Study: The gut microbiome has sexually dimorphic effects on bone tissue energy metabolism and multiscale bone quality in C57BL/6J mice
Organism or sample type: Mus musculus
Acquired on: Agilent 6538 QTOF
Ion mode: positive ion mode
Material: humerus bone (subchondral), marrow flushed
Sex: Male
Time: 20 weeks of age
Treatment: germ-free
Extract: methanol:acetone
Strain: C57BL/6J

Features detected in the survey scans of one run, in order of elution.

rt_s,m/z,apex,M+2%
1045,158.972,2.5e3,-
1045,381.291,1.4e3,-
1045,243.936,1.3e3,-
1045,142.958,1.1e3,-
1047,108.957,3.2e3,-
1047,174.143,2.7e3,-
1047,114.914,1.3e3,-
1047,133.008,1.1e3,-
1047,215.083,1.0e3,-
1048,270.912,1.7e3,-
1048,142.945,1.6e3,-
1048,162.916,1.3e3,-
1048,320.893,1.1e3,-
1049,245.095,1.8e3,-
1049,218.910,1.3e3,-
1051,217.103,4.7e3,-
1051,205.905,1.3e3,-
1052,126.957,1.9e3,-
1052,111.943,1.9e3,-
1052,425.210,1.1e3,-
1052,123.139,9.4e2,-
1053,147.028,3.5e3,-
1053,132.099,1.3e3,-
1055,201.883,1.5e3,-
1056,124.012,2.6e3,-
1056,193.972,1.3e3,-
1057,138.101,4.1e3,-
1057,285.276,2.2e3,-
1059,105.008,2.1e3,-
1059,130.155,1.6e3,-
1059,266.954,1.1e3,-
1060,149.042,1.1e3,-
1062,120.968,5.6e3,-
1062,111.940,2.4e3,-
1062,305.154,1.6e3,-
1063,192.937,4.4e3,-
1064,240.953,2.2e3,-
1064,277.210,1.3e3,-
1066,130.982,1.7e3,-
1066,256.902,1.1e3,-
1067,138.097,2.7e3,-
1067,158.972,2.2e3,-
1067,134.988,1.5e3,-
1067,295.188,1.5e3,-
1067,114.010,9.5e2,-
1068,285.271,2.2e3,-
1070,106.047,2.1e3,-
1070,201.883,2.0e3,-
1070,120.949,2.0e3,-
1070,102.951,1.9e3,-
1070,149.042,1.5e3,-
1070,215.119,1.3e3,-
1071,99.998,2.3e3,-
1071,191.938,1.4e3,-
1071,110.056,1.2e3,-
1071,267.113,1.2e3,-
1072,243.936,1.6e3,-
1072,133.008,1.1e3,-
1074,193.928,1.9e3,-
1074,178.024,1.6e3,-
1075,138.101,3.0e3,-
1075,105.940,1.6e3,-
1077,198.909,1.6e3,-
1077,266.954,1.4e3,-
1077,132.099,1.0e3,-
1078,381.291,1.1e3,-
1079,1559.905,1.5e3,-
1081,126.961,2.0e3,-
1081,226.901,1.6e3,-
1081,297.164,1.6e3,-
1082,110.970,1.8e3,-
1082,267.261,1.1e3,-
1085,217.097,3.6e3,-
1085,121.964,1.7e3,-
1086,244.910,2.9e3,-
1087,138.994,3.2e3,-
1087,116.951,1.3e3,-
1090,110.956,2.3e3,-
1090,285.271,2.1e3,-
1090,111.943,1.8e3,-
1090,143.995,1.7e3,-
1092,226.901,2.2e3,-
1092,231.249,9.7e2,-
1092,123.135,9.0e2,-
1093,137.962,3.7e3,-
1093,220.932,1.8e3,-
1093,231.900,1.4e3,-
1094,214.915,4.0e3,-
1096,132.063,2.0e3,-
1096,132.099,1.2e3,-
1097,248.893,1.6e3,-
1097,276.886,1.2e3,-
1098,120.903,1.2e3,-
1100,111.940,2.9e3,-
1100,161.977,2.0e3,-
1100,193.972,1.3e3,-
1100,425.210,1.3e3,-
1101,166.936,3.6e3,-
1101,244.915,3.4e3,-
1101,193.928,2.1e3,-
